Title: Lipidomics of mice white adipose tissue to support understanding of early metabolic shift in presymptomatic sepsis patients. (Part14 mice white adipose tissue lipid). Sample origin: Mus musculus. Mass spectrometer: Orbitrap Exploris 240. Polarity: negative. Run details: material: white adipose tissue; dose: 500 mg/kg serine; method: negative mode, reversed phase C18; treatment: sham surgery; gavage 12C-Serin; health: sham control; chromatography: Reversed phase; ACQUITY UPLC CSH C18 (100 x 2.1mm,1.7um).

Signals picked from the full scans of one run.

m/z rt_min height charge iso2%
1058.225 13.06 8.1e4 1 42
611.544 13.07 9.7e4 - -
416.074 13.08 1.2e5 - -
444.105 13.08 9.2e4 - -
600.512 13.08 8.6e4 - -
1090.060 13.09 4.9e5 1 -
1110.117 13.09 4.7e5 1 88
610.541 13.10 2.4e5 - -
1057.089 13.10 1.3e5 - -
299.866 13.10 1.2e5 - -
1155.024 13.10 1.2e5 - -
1136.067 13.10 8.8e4 - -
273.827 13.10 8.7e4 - -
1127.172 13.10 8.3e4 - -
223.886 13.10 7.8e4 - -
1162.052 13.11 3.0e5 1 47
1152.021 13.11 2.1e5 1 -
1160.055 13.11 2.1e5 1 -
1150.023 13.11 1.4e5 1 -
1138.066 13.11 1.2e5 1 63
1116.137 13.11 1.2e5 - -
1024.178 13.11 1.1e5 - -
418.071 13.11 1.0e5 - -
1055.091 13.11 9.7e4 1 -
1090.157 13.12 2.5e5 - -
1089.156 13.12 1.7e5 - -
1039.197 13.12 1.2e5 - -
1037.196 13.12 1.2e5 - -
1292.167 13.12 8.4e4 - -
1172.081 13.12 8.2e4 - -
294.953 13.12 7.8e4 - -
1289.171 13.12 7.6e4 - -
1063.137 13.13 3.6e5 1 50
1062.138 13.13 3.1e5 - -
1061.137 13.13 2.8e5 - -
804.106 13.13 2.2e5 - -
880.142 13.13 1.9e5 - -
1180.199 13.13 1.2e5 - -
608.192 13.13 1.1e5 - -
1151.187 13.13 8.9e4 - -
325.184 13.14 5.0e5 - -
502.137 13.14 3.6e5 1 62
1231.203 13.14 2.3e5 - -
1229.205 13.14 2.1e5 - -
616.224 13.14 1.4e5 - -
505.137 13.14 1.3e5 - -
626.252 13.14 1.1e5 - -
618.221 13.14 1.1e5 - -
897.153 13.14 1.1e5 - -
806.104 13.14 1.1e5 - -
972.190 13.14 8.8e4 - -
312.172 13.14 8.4e4 - -
936.111 13.16 1.6e5 - -
798.346 13.16 1.5e5 - -
1155.191 13.16 1.2e5 - -
439.888 13.16 9.1e4 - -
607.328 13.16 8.6e4 - -
749.499 13.17 6.1e5 1 -
680.515 13.17 4.7e5 - -
753.473 13.17 4.4e5 1 -
493.242 13.17 3.4e5 - -
492.109 13.17 3.2e5 1 99
512.166 13.17 2.2e5 - -
1120.208 13.17 1.9e5 - -
698.502 13.17 1.8e5 - -
775.347 13.17 1.7e5 1 92
671.483 13.17 1.7e5 - -
796.347 13.17 1.7e5 - -
748.502 13.17 1.4e5 - -
343.994 13.17 1.3e5 - -
246.852 13.17 1.2e5 - -
241.946 13.17 1.1e5 - -
339.200 13.18 3.8e5 - -
1235.145 13.18 3.6e5 1 100
772.398 13.18 2.8e5 - -
1086.218 13.18 2.0e5 1 55
421.226 13.18 1.9e5 - -
239.903 13.18 1.4e5 - -
492.361 13.18 1.3e5 - -
420.841 13.18 1.3e5 - -
595.121 13.19 5.9e5 1 -
1085.129 13.19 4.3e5 - -
1222.182 13.19 1.6e5 1 -
1187.166 13.20 3.9e5 - -
1205.135 13.20 3.2e5 1 -
297.153 13.20 2.3e5 - -
231.932 13.20 2.3e5 - -
201.071 13.21 4.9e5 - -
1258.145 13.21 3.5e5 1 -
982.117 13.21 2.0e5 1 -
205.988 13.21 1.8e5 - -
1125.268 13.22 6.8e5 - -
203.074 13.22 6.3e5 - -
1214.105 13.22 5.4e5 1 -
1238.141 13.22 4.8e5 - -
227.493 13.22 4.1e5 - -
1242.137 13.22 3.2e5 - -
1268.175 13.22 2.8e5 1 -
508.875 13.22 2.7e5 - -
576.863 13.22 1.9e5 - -
1239.142 13.23 6.3e5 1 -
1143.157 13.23 5.1e5 1 -
1119.203 13.23 4.6e5 - -
1195.155 13.23 4.0e5 - -
955.120 13.23 2.6e5 - -
954.124 13.23 2.5e5 - -
803.195 13.23 2.5e5 - -
935.111 13.24 4.0e5 - -
1186.125 13.24 3.4e5 - -
377.272 13.25 1.8e5 - -
937.110 13.26 3.1e5 - -
365.884 13.26 2.0e5 - -
812.540 13.26 1.9e5 - -
421.226 13.26 1.7e5 - -
798.414 13.27 3.9e5 - -
310.931 13.27 3.8e5 - -
636.557 13.27 3.8e5 - -
1203.125 13.27 3.6e5 - -
1213.158 13.27 2.6e5 - -
494.106 13.27 2.0e5 1 -
299.866 13.27 1.3e5 - -
491.359 13.28 4.5e5 1 -
706.531 13.28 3.9e5 - -
775.515 13.28 3.3e5 1 -
779.489 13.28 3.0e5 1 -
492.109 13.28 2.8e5 - -
339.200 13.28 2.8e5 - -
1223.185 13.28 2.2e5 - -
951.161 13.28 2.1e5 1 -
950.164 13.28 2.1e5 - -
210.950 13.28 2.0e5 - -
995.077 13.28 1.7e5 - -
239.903 13.28 1.4e5 - -
626.253 13.28 1.3e5 - -
1031.158 13.30 3.7e5 - -
493.241 13.30 3.4e5 - -
1179.191 13.30 2.4e5 - -
1221.184 13.30 2.3e5 - -
949.164 13.30 1.9e5 - -
256.955 13.30 1.7e5 - -
1201.120 13.30 1.6e5 - -
697.497 13.30 1.3e5 - -
807.102 13.30 1.2e5 - -
644.850 13.30 8.6e4 - -
1225.179 13.30 8.1e4 - -
1161.217 13.31 6.3e5 1 100
502.137 13.31 3.1e5 - -
221.842 13.31 3.0e5 - -
271.921 13.31 1.2e5 - -
489.828 13.31 9.0e4 - -
1058.224 13.31 8.9e4 - -
502.858 13.31 8.3e4 - -
1291.169 13.32 3.2e5 - -
1293.167 13.32 2.3e5 1 51
504.135 13.32 1.7e5 - -
1214.156 13.32 1.2e5 - -
1031.189 13.33 4.3e5 1 31
817.643 13.33 1.4e5 1 -
1039.211 13.33 9.7e4 - -
1041.203 13.34 1.0e5 1 -
218.817 13.34 9.0e4 - -
418.071 13.35 1.2e5 - -
444.105 13.35 9.8e4 - -
219.845 13.36 4.2e5 - -
229.921 13.36 2.6e5 - -
263.889 13.36 1.7e5 - -
303.939 13.36 1.5e5 - -
416.074 13.36 1.2e5 - -
219.892 13.37 1.8e5 - -
341.048 13.37 1.5e5 - -
607.328 13.37 1.2e5 - -
255.822 13.37 1.2e5 - -
503.140 13.37 8.2e4 - -
261.892 13.38 2.8e5 - -
1289.171 13.38 2.8e5 - -
1292.169 13.38 2.7e5 - -
749.382 13.38 1.9e5 - -
1238.166 13.38 1.5e5 1 -
297.869 13.38 1.4e5 - -
619.224 13.38 8.8e4 - -
688.587 13.38 8.1e4 - -
217.866 13.39 1.9e5 - -
616.224 13.39 1.9e5 1 -
231.917 13.39 1.6e5 - -
257.819 13.39 1.4e5 - -
757.413 13.39 1.0e5 - -
618.786 13.39 7.8e4 - -
205.840 13.40 3.2e5 - -
1161.218 13.40 2.4e5 1 -
747.384 13.40 2.1e5 - -
1260.136 13.40 1.0e5 1 81
305.936 13.40 9.2e4 - -
1016.197 13.41 4.8e5 1 -
1290.172 13.41 3.3e5 - -
1242.076 13.41 2.7e5 1 -
599.528 13.41 2.5e5 1 43
626.547 13.41 2.5e5 1 -
971.191 13.41 1.9e5 - -
512.166 13.41 1.8e5 - -
1165.215 13.41 1.6e5 - -
1117.058 13.41 1.3e5 - -
209.834 13.41 1.2e5 - -
677.545 13.41 1.2e5 - -
1027.088 13.41 1.2e5 - -
505.138 13.41 9.3e4 - -
433.871 13.41 8.9e4 - -
321.904 13.41 8.6e4 - -
1179.203 13.43 3.5e5 - -
1233.201 13.43 3.4e5 1 -
232.915 13.43 1.9e5 - -
1156.185 13.43 1.8e5 - -
1182.204 13.43 1.5e5 1 -
1115.059 13.43 1.5e5 - -
1241.168 13.43 1.2e5 - -
313.968 13.43 1.2e5 - -
1096.153 13.43 1.1e5 - -
1311.072 13.43 1.1e5 - -
608.193 13.43 1.0e5 - -
956.121 13.43 1.0e5 - -
395.908 13.43 7.6e4 - -
1152.023 13.44 5.1e5 1 70
935.111 13.44 4.4e5 1 109
1170.084 13.44 3.7e5 1 99
1150.024 13.44 3.6e5 1 -
1250.106 13.44 2.6e5 1 107
1097.157 13.44 2.1e5 1 71
953.122 13.44 2.0e5 1 -
1240.076 13.44 1.6e5 1 -
1187.140 13.44 1.3e5 - -
306.919 13.44 1.1e5 - -
1177.104 13.44 9.2e4 - -
1074.168 13.44 7.7e4 - -
215.868 13.45 2.5e5 - -
778.576 13.45 1.8e5 - -
1314.066 13.45 8.7e4 - -
1021.220 13.46 3.9e5 1 -
843.658 13.46 1.7e5 1 -
394.891 13.46 8.7e4 - -
995.259 13.47 3.1e5 1 85
745.136 13.47 1.1e5 - -
802.575 13.47 8.8e4 - -
207.837 13.48 3.4e5 - -
1078.097 13.48 1.0e5 - -
446.103 13.48 9.6e4 - -
221.889 13.49 1.8e5 - -
618.221 13.49 1.6e5 - -
692.340 13.50 3.7e5 - -
1151.189 13.51 5.5e5 - -
1115.133 13.51 2.2e5 - -
1214.135 13.51 2.2e5 - -
1125.173 13.51 2.1e5 1 -
1098.094 13.51 1.9e5 1 -
1244.073 13.51 1.5e5 - -
807.103 13.51 1.3e5 - -
1313.069 13.51 1.2e5 - -
227.496 13.51 1.1e5 - -
1024.176 13.52 4.3e5 - -
1037.195 13.52 3.8e5 1 82
1206.099 13.52 3.3e5 1 103
1215.135 13.52 3.1e5 1 62
896.155 13.52 2.9e5 - -
972.191 13.52 2.7e5 - -
1116.136 13.52 2.5e5 1 -
1204.099 13.52 2.4e5 1 -
1055.091 13.52 2.2e5 1 102
231.932 13.52 1.5e5 - -
1101.166 13.52 1.5e5 1 -
368.889 13.52 1.3e5 - -
1124.096 13.52 1.2e5 - -
297.869 13.52 1.2e5 - -
624.557 13.52 1.1e5 - -
238.932 13.52 1.1e5 - -
1041.194 13.52 1.0e5 - -
312.172 13.52 9.6e4 - -
712.837 13.52 8.8e4 - -
225.897 13.54 2.0e5 - -
439.888 13.54 1.6e5 - -
488.828 13.54 1.0e5 - -
1310.069 13.55 1.1e5 - -
1159.168 13.55 1.1e5 - -
964.210 13.56 2.3e5 - -
1050.151 13.56 1.8e5 1 -
1312.070 13.56 1.7e5 - -
746.137 13.56 1.3e5 - -
1240.167 13.56 1.2e5 - -
593.122 13.57 6.0e5 1 38
1030.094 13.57 5.9e5 1 -
743.138 13.57 5.4e5 - -
744.139 13.57 4.2e5 - -
833.188 13.57 2.1e5 1 65
1266.230 13.57 1.5e5 - -
327.921 13.57 9.2e4 - -
248.900 13.57 8.8e4 - -
950.164 13.58 1.4e5 - -
949.163 13.58 1.4e5 - -
1034.183 13.60 3.1e5 - -
1127.179 13.60 1.8e5 - -
728.559 13.61 2.9e5 1 -
1157.178 13.61 1.9e5 - -
1312.159 13.62 3.2e5 1 -
1315.158 13.62 2.8e5 - -
1288.127 13.62 2.5e5 - -
514.893 13.62 2.2e5 - -
1071.168 13.62 2.1e5 - -
343.994 13.62 2.0e5 - -
1270.172 13.62 1.7e5 - -
1085.129 13.63 6.0e5 - -
1198.286 13.63 3.7e5 - -
1291.124 13.63 3.6e5 - -
1287.276 13.63 3.3e5 - -
1221.179 13.63 2.6e5 - -
227.494 13.63 2.6e5 - -
1072.168 13.63 2.5e5 1 -
201.071 13.63 2.5e5 - -
1332.164 13.63 2.0e5 - -
421.226 13.63 1.7e5 - -
424.911 13.63 1.3e5 - -
203.074 13.64 4.8e5 - -
877.214 13.64 4.2e5 1 70
1278.157 13.64 3.1e5 - -
1286.280 13.64 2.1e5 - -
1341.194 13.64 1.8e5 - -
1314.157 13.65 3.9e5 - -
1324.189 13.65 2.5e5 1 -
1322.189 13.65 1.4e5 - -
1020.222 13.66 5.3e5 1 61
1098.202 13.66 4.1e5 1 74
862.185 13.66 2.8e5 - -
993.649 13.66 2.7e5 - -
908.227 13.66 2.7e5 - -
1292.175 13.66 2.1e5 - -
1152.189 13.68 6.4e5 1 77
1151.189 13.68 4.9e5 - -
899.646 13.68 4.9e5 1 -
905.227 13.68 4.5e5 - -
594.123 13.68 2.8e5 - -
861.184 13.68 2.6e5 - -
967.633 13.68 2.3e5 - -
969.228 13.68 2.2e5 - -
1156.187 13.68 2.1e5 - -
971.222 13.68 2.0e5 - -
1215.139 13.68 1.4e5 - -
1097.202 13.69 2.9e5 - -
595.121 13.69 2.0e5 - -
1261.136 13.69 1.0e5 - -
889.617 13.69 8.5e4 - -
657.512 13.70 4.4e5 1 -
729.473 13.70 2.8e5 1 -
439.888 13.70 1.3e5 - -
748.398 13.70 1.1e5 - -
821.631 13.70 1.1e5 - -
728.341 13.71 6.3e5 1 96
1159.238 13.71 5.6e5 1 -
738.370 13.71 5.3e5 1 72
1227.224 13.71 2.6e5 1 -
732.336 13.71 2.5e5 1 -
225.897 13.71 2.1e5 - -
1291.175 13.71 2.0e5 - -
492.361 13.71 1.0e5 - -
1239.170 13.71 9.3e4 - -
1281.094 13.72 2.6e5 - -
616.224 13.72 1.7e5 - -
299.002 13.72 1.6e5 - -
271.921 13.72 1.2e5 - -
1100.271 13.72 1.0e5 - -
365.884 13.72 9.9e4 - -
1293.165 13.72 7.8e4 - -
1277.095 13.73 4.0e5 1 -
221.842 13.73 2.3e5 - -
618.221 13.73 1.0e5 - -
607.328 13.73 9.7e4 - -
493.242 13.74 1.7e5 - -
217.866 13.74 1.5e5 - -
504.135 13.74 1.5e5 - -
231.917 13.74 1.4e5 - -
512.166 13.74 1.3e5 - -
494.106 13.74 1.1e5 - -
1367.152 13.74 1.1e5 - -
522.195 13.74 1.0e5 - -
1214.162 13.74 8.5e4 1 -
310.906 13.74 8.0e4 - -
352.853 13.74 7.9e4 - -
764.385 13.75 4.8e5 1 70
758.351 13.75 2.7e5 1 -
751.515 13.75 2.4e5 1 -
755.489 13.75 2.3e5 1 -
239.949 13.75 2.1e5 - -
682.531 13.75 2.0e5 - -
256.955 13.75 1.7e5 - -
1282.094 13.75 1.5e5 1 -
1010.132 13.75 1.5e5 - -
1103.185 13.75 1.2e5 - -
844.650 13.75 1.2e5 1 -
626.253 13.75 1.0e5 1 -
700.518 13.75 9.9e4 - -
774.414 13.75 9.2e4 - -
673.498 13.75 9.0e4 - -
1251.068 13.75 8.6e4 - -
750.520 13.75 7.9e4 - -
1076.117 13.76 3.1e5 1 57
